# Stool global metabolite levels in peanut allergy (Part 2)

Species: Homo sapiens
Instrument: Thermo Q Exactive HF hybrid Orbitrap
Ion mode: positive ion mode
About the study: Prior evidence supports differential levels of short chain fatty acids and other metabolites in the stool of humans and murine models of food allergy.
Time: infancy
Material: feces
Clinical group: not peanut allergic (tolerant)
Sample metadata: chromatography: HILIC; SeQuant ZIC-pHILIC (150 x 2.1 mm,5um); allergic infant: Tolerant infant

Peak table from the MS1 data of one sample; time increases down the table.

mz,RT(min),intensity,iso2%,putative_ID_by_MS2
246.181,10.88,1.3e6,-,C11H24N3O3+
120.066,10.90,1.3e8,-,
229.130,10.90,2.1e7,-,
102.055,10.90,9.9e6,-,
276.118,10.90,6.7e5,-,
125.076,10.92,6.5e6,-,
74.061,10.92,2.8e6,-,
204.087,10.92,1.5e6,-,
266.122,10.92,6.5e5,-,
156.041,10.94,6.7e5,-,
176.092,10.97,2.5e7,-,
178.059,10.97,6.2e6,-,
226.071,10.97,1.0e6,-,C10H12NO5+
157.074,10.97,9.1e5,-,
156.077,10.99,1.5e8,1,
132.066,10.99,5.3e7,-,
110.072,10.99,9.4e6,-,
165.088,11.01,2.6e7,-,
226.070,11.01,8.8e5,-,C10H12NO5+
86.061,11.01,7.6e5,-,
258.110,11.06,3.9e6,-,
164.092,11.06,1.6e6,-,
90.071,11.08,7.8e5,-,
90.040,11.08,6.5e5,-,
198.044,11.12,6.6e5,-,
264.107,11.16,9.4e5,-,C10H18NO7+
90.056,11.18,2.1e8,-,
94.063,11.20,2.6e6,-,
278.122,11.20,6.8e5,-,
90.071,11.22,1.2e6,-,
278.124,11.22,8.0e5,-,
90.040,11.24,1.2e6,-,
264.108,11.24,9.3e5,-,C10H18NO7+
203.053,11.27,1.7e7,-,
217.130,11.27,3.4e6,-,
259.141,11.27,7.1e5,12,
90.071,11.32,6.9e5,-,
148.043,11.34,2.9e6,-,
198.097,11.36,3.5e6,-,
215.070,11.36,1.3e6,3,
150.076,11.38,1.3e6,-,
212.053,11.38,8.3e5,-,
190.071,11.41,1.2e7,-,
143.049,11.41,2.7e6,-,
148.004,11.41,1.8e6,-,
126.022,11.43,4.3e7,3,
132.066,11.43,2.1e7,-,
206.103,11.46,9.1e5,-,C8H16NO5+
89.108,11.49,6.9e5,-,
189.124,11.52,5.6e7,-,
146.093,11.52,7.5e6,-,
147.077,11.52,4.4e6,-,
226.071,11.52,1.4e6,-,
148.097,11.55,2.4e6,-,
114.092,11.55,8.8e5,-,
225.123,11.58,2.1e7,-,
132.102,11.58,1.4e6,-,
226.127,11.58,1.2e6,-,
235.181,11.60,9.4e6,-,C14H23N2O+
184.108,11.60,2.1e6,-,C8H14N3O2+
244.165,11.60,2.0e6,-,C11H22N3O3+
90.092,11.63,1.3e6,-,
348.128,11.65,1.5e6,-,
148.060,11.70,1.4e8,-,
175.108,11.70,3.0e7,-,
130.050,11.70,9.2e6,-,
84.045,11.70,3.8e6,-,
154.074,11.70,2.8e6,-,
102.055,11.70,2.7e6,-,
203.139,11.70,9.1e5,-,
134.082,11.70,7.0e5,-,
148.093,11.72,6.5e5,-,
104.052,11.77,1.9e6,-,
104.090,11.80,2.7e6,-,
203.140,11.80,1.1e6,-,
118.110,11.82,2.0e6,-,
176.056,11.82,6.5e5,-,
118.063,11.85,1.6e6,-,
128.071,11.85,7.6e5,-,
104.071,11.88,5.6e8,-,
87.045,11.88,6.9e7,-,
86.061,11.88,6.0e7,-,
69.034,11.88,4.3e6,-,
101.079,11.88,1.1e6,-,
105.068,11.88,9.2e5,-,
118.064,11.90,3.1e6,-,
104.091,11.90,1.9e6,-,
104.052,11.93,2.9e6,-,
104.091,11.93,1.7e6,-,
119.084,11.93,1.3e6,-,
128.071,11.93,7.4e5,-,
118.087,11.95,6.8e8,-,C5H12NO2+
101.060,11.95,6.4e7,-,
100.076,11.95,4.6e7,-,
118.063,11.98,3.4e6,-,
104.090,11.98,3.0e6,-,
104.052,11.98,2.6e6,-,
134.045,12.02,2.9e6,-,
231.189,12.05,9.3e5,-,
118.110,12.07,1.9e6,-,
255.135,12.07,1.4e6,-,
230.186,12.10,3.2e7,-,
266.123,12.10,2.6e7,-,C10H20NO7+
76.040,12.10,1.4e7,-,
118.110,12.10,1.9e6,-,
104.091,12.10,1.0e6,-,
267.125,12.10,8.1e5,-,
255.133,12.12,1.4e6,-,
106.050,12.14,3.6e6,-,C3H7NO3 [M+H]+
118.062,12.14,1.7e6,-,
291.120,12.17,7.3e5,-,
216.064,12.20,1.2e6,-,
280.139,12.22,2.0e7,-,C11H22NO7+
291.117,12.22,8.4e5,-,
110.057,12.22,6.6e5,-,
219.098,12.24,4.1e6,-,
276.167,12.24,1.6e6,-,C10H22N5O4+
249.108,12.24,8.6e5,-,
120.066,12.24,7.2e5,-,
176.103,12.29,3.2e7,-,
159.077,12.29,4.5e6,-,
132.102,12.29,1.2e6,-,
198.085,12.34,4.5e6,-,
132.102,12.40,1.3e6,-,
245.114,12.40,9.8e5,-,
248.161,12.42,3.1e6,-,
272.171,12.42,8.4e5,-,
399.145,12.45,1.1e6,-,S-adenosyl-L-methionine; C15H23N6O5S [M]+
365.105,12.47,4.3e6,-,
272.172,12.47,8.2e5,-,
246.156,12.49,1.3e7,-,
360.150,12.56,8.4e6,-,
190.011,12.56,3.2e6,-,
218.150,12.58,1.4e7,-,
244.166,12.58,5.1e6,-,C11H22N3O3+
185.056,12.58,5.0e6,-,
148.072,12.58,6.6e5,-,
168.029,12.61,1.2e8,1,2;6-Pyridinedicarboxylic acid; C7H5NO4 [M+H]+
163.050,12.61,1.0e6,-,
134.081,12.69,1.1e8,-,
116.071,12.69,1.4e7,-,
98.061,12.69,6.6e6,-,
246.157,12.75,8.7e5,-,
172.072,12.77,1.1e7,-,
92.071,12.81,3.2e6,-,
162.076,12.81,2.7e6,-,C6H12NO4+
342.140,12.81,1.0e6,-,
342.139,12.84,9.6e5,-,
364.121,12.90,5.2e6,-,C12H23NNaO10+
180.087,12.90,4.1e6,-,
170.165,12.90,9.1e5,-,
146.154,13.01,9.5e5,-,
262.151,13.03,4.9e6,-,
156.077,13.03,1.2e6,-,
234.145,13.14,2.9e6,-,
204.135,13.14,2.3e6,2,
232.141,13.23,8.5e6,-,
265.140,13.23,1.3e6,-,C10H21N2O6+
304.162,13.33,1.0e6,-,
144.102,13.42,2.2e7,-,
161.129,13.42,1.5e6,-,
219.134,13.50,1.2e6,-,
247.140,13.52,2.1e6,4,
276.155,13.52,1.1e6,-,C11H22N3O5+
134.081,13.65,8.3e5,-,
122.097,13.69,7.3e5,-,
159.149,13.77,7.9e6,-,
246.181,13.86,5.5e7,-,
295.150,14.07,1.1e6,-,C11H23N2O7+
236.184,14.09,1.3e6,-,
128.954,14.16,7.9e5,-,
205.119,14.29,1.2e6,-,
309.166,14.36,6.9e5,-,C12H25N2O7+
209.139,14.40,7.6e5,-,
309.166,14.42,8.7e5,-,C12H25N2O7+
234.078,14.51,1.1e6,-,
212.139,14.53,8.6e5,-,
191.103,14.60,1.4e6,-,
226.155,14.60,9.1e5,-,C11H20N3O2+
279.155,14.66,2.0e6,-,
233.161,14.73,1.2e6,-,
90.092,14.84,2.6e6,-,
145.134,14.96,2.9e7,-,
76.076,15.25,1.9e7,-,
104.107,15.64,8.2e7,-,
131.118,15.70,8.7e7,-,
114.092,15.70,1.1e7,-,
104.072,15.76,8.1e5,-,
74.097,15.79,8.7e6,-,
90.092,15.91,1.1e6,-,
161.129,16.09,3.9e6,-,
175.144,16.17,8.3e6,-,
144.982,16.17,8.8e5,-,
309.166,16.17,7.0e5,-,
236.184,16.19,1.2e6,-,
104.071,16.19,1.1e6,-,
265.112,16.34,2.8e6,1,C12H17N4OS+
204.154,16.36,6.9e5,-,
203.150,16.44,1.3e7,-,
238.155,16.44,7.6e5,-,
